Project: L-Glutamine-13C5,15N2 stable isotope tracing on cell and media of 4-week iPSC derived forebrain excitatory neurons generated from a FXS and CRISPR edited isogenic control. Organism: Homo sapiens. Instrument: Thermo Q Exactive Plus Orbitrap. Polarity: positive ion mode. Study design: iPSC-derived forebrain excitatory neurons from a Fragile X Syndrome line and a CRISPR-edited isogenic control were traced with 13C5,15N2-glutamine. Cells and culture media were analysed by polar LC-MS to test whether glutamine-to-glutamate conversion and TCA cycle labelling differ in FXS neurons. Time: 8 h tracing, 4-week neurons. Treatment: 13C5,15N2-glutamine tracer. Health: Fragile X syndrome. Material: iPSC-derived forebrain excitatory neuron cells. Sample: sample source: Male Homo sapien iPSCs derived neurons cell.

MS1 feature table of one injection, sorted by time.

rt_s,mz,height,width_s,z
108,154.061,4.4e4,17,-
108,208.108,4.1e4,9,-
108,132.066,3.7e4,17,-
109,164.093,1.2e5,62,-
109,150.066,7.2e4,46,-
109,204.102,5.2e4,56,-
109,159.100,4.4e4,84,-
109,144.113,4.2e4,10,-
109,81.070,4.0e4,19,-
109,145.076,3.9e4,14,-
109,141.139,3.7e4,48,-
111,101.035,7.9e4,20,-
111,178.098,7.7e4,49,-
111,96.064,4.5e4,9,-
111,178.086,4.0e4,19,-
111,194.154,3.4e4,16,-
112,296.052,5.2e4,102,-
112,217.155,5.2e4,116,-
112,189.123,5.1e4,10,-
112,186.149,4.7e4,46,-
112,235.181,3.6e4,13,-
113,198.149,2.7e5,30,-
113,117.147,1.4e5,42,-
113,155.093,7.8e4,32,-
113,230.139,4.2e4,6,-
113,209.190,3.7e4,16,-
115,181.109,7.6e4,46,-
115,176.093,7.2e4,35,-
115,100.087,5.2e4,32,-
115,130.106,4.2e4,16,-
116,628.195,7.6e5,10,1
116,702.214,7.2e5,10,1
116,776.232,6.7e5,10,1
116,850.251,4.3e5,10,1
116,924.270,3.1e5,10,1
116,96.056,8.8e4,26,-
116,161.082,8.0e4,23,-
116,612.161,7.9e4,9,-
116,113.091,6.0e4,42,-
116,142.061,5.8e4,26,-
116,220.119,4.3e4,16,-
116,212.184,4.1e4,23,-
116,162.066,4.0e4,17,-
118,554.176,5.5e5,12,1
118,371.101,5.2e5,9,1
118,223.064,2.6e5,10,-
118,445.120,2.4e5,10,1
118,463.131,2.1e5,10,1
118,480.157,1.6e5,9,1
118,355.070,1.4e5,10,-
118,190.072,1.3e5,7,-
118,686.180,9.7e4,7,-
118,165.077,9.6e4,45,-
118,474.233,9.5e4,10,-
118,322.078,9.0e4,9,-
118,162.103,8.4e4,20,-
118,449.149,8.4e4,7,-
118,180.113,7.6e4,27,-
118,248.059,7.4e4,6,-
118,144.077,6.7e4,22,-
118,232.118,6.7e4,49,-
118,519.139,6.6e4,7,-
118,999.288,5.0e4,7,-
118,127.062,4.0e4,22,-
118,196.108,3.9e4,14,-
119,536.166,6.2e5,20,1
119,130.123,2.8e5,155,-
119,684.203,2.4e5,32,-
119,466.175,2.0e5,9,-
119,297.082,1.8e5,10,-
119,409.179,1.1e5,6,-
119,110.097,8.0e4,23,-
121,416.228,4.2e5,9,-
121,147.055,8.1e4,84,-
121,71.061,6.9e4,39,-
121,189.114,6.3e4,29,-
122,610.184,4.8e5,23,1
122,113.060,4.6e5,11,-
122,421.317,2.0e5,10,-
122,147.065,1.5e5,9,-
122,332.171,1.3e5,9,-
122,414.180,1.1e5,6,-
122,85.040,9.5e4,27,-
122,123.075,6.1e4,29,-
122,89.055,4.2e4,6,-
123,508.181,2.6e5,11,1
123,685.204,1.7e5,26,1
123,425.136,1.6e5,11,-
123,445.233,1.4e5,9,-
123,507.184,9.5e4,7,-
123,129.055,8.5e4,10,-
123,381.148,7.9e4,6,-
123,336.157,6.7e4,6,-
123,209.154,6.0e4,9,-
123,223.169,6.0e4,13,-
125,121.065,7.4e5,11,-
125,118.065,4.3e5,14,-
125,430.203,3.7e5,9,-
125,369.169,2.4e5,10,-
125,401.159,2.1e5,13,-
125,114.128,1.9e5,206,-
125,318.191,1.7e5,11,-
125,411.096,1.6e5,7,-
125,474.249,1.6e5,9,-
125,409.163,1.5e5,10,-
125,460.270,1.5e5,7,-
125,418.185,1.3e5,10,-
125,536.211,1.2e5,7,-
125,191.093,9.4e4,56,-
125,429.207,9.3e4,9,-
125,759.222,9.1e4,33,-
125,241.144,8.0e4,14,-
125,423.142,7.8e4,6,-
125,258.170,7.3e4,6,-
126,316.212,4.8e5,11,1
126,413.176,3.2e5,11,-
126,281.102,2.4e5,11,-
126,446.217,2.0e5,9,-
126,91.782,1.9e5,9,-
126,269.138,1.6e5,9,-
126,208.097,1.2e5,9,-
126,332.207,1.1e5,14,-
126,458.235,1.0e5,10,-
126,162.091,1.0e5,9,-
126,247.154,8.8e4,7,-
126,151.112,8.8e4,6,-
126,412.180,8.4e4,10,-
126,207.124,8.1e4,27,-
126,111.044,5.8e4,9,-
128,492.126,3.9e5,9,1
128,265.047,3.2e5,9,-
128,405.088,3.1e5,9,-
128,272.186,1.9e5,11,-
128,243.183,1.9e5,13,-
128,207.107,1.7e5,17,-
128,183.078,1.7e5,14,-
128,111.081,1.5e5,14,-
128,195.138,1.4e5,16,-
128,211.133,1.4e5,14,-
128,167.107,1.4e5,13,-
128,514.108,1.3e5,6,-
128,193.122,1.2e5,10,-
128,300.217,1.1e5,11,-
128,109.065,1.0e5,14,-
128,135.081,9.2e4,22,-
128,220.043,8.5e4,6,-
128,119.049,7.9e4,14,-
129,284.207,4.2e5,10,-
129,255.159,3.6e5,10,-
129,274.165,1.4e5,10,-
129,425.157,1.4e5,10,-
129,320.207,1.3e5,13,-
129,125.096,1.1e5,27,-
129,227.128,9.5e4,19,-
129,236.165,9.4e4,16,-
129,239.128,8.4e4,34,-
129,229.144,7.3e4,11,-
129,209.117,6.8e4,13,-
129,179.107,6.7e4,17,-
129,288.253,5.9e4,9,-
131,420.202,5.6e5,10,1
131,448.233,4.5e5,11,1
131,223.154,3.0e5,10,-
131,279.093,2.5e5,13,-
131,430.301,1.9e5,10,-
131,121.101,1.8e5,16,-
131,160.035,1.4e5,7,-
131,192.102,1.3e5,10,-
131,153.091,1.3e5,20,-
131,123.117,1.2e5,26,-
131,758.222,1.1e5,37,-
131,441.131,1.1e5,7,-
131,474.327,1.0e5,6,-
131,107.086,9.4e4,20,-
131,139.076,9.0e4,20,-
131,274.084,8.6e4,7,-
131,139.112,7.2e4,20,-
132,403.175,5.6e5,10,1
132,91.055,3.9e5,14,-
132,386.275,3.5e5,7,-
132,217.064,1.4e5,10,-
132,137.096,1.2e5,17,-
132,181.122,1.1e5,13,-
132,99.045,9.3e4,16,-
132,141.091,8.6e4,22,-
132,81.070,8.1e4,19,-
132,200.165,8.0e4,19,-
132,101.035,7.4e4,24,-
132,832.240,7.3e4,17,-
132,101.116,7.1e4,17,-
132,267.159,6.0e4,6,-
132,245.101,5.6e4,16,-
133,398.114,8.0e5,9,1
133,307.111,6.5e5,9,-
133,438.169,5.0e5,9,1
133,189.069,3.6e5,9,-
133,416.285,3.1e5,10,-
133,142.032,2.8e5,7,-
133,161.042,2.4e5,6,-
133,214.144,2.4e5,11,-
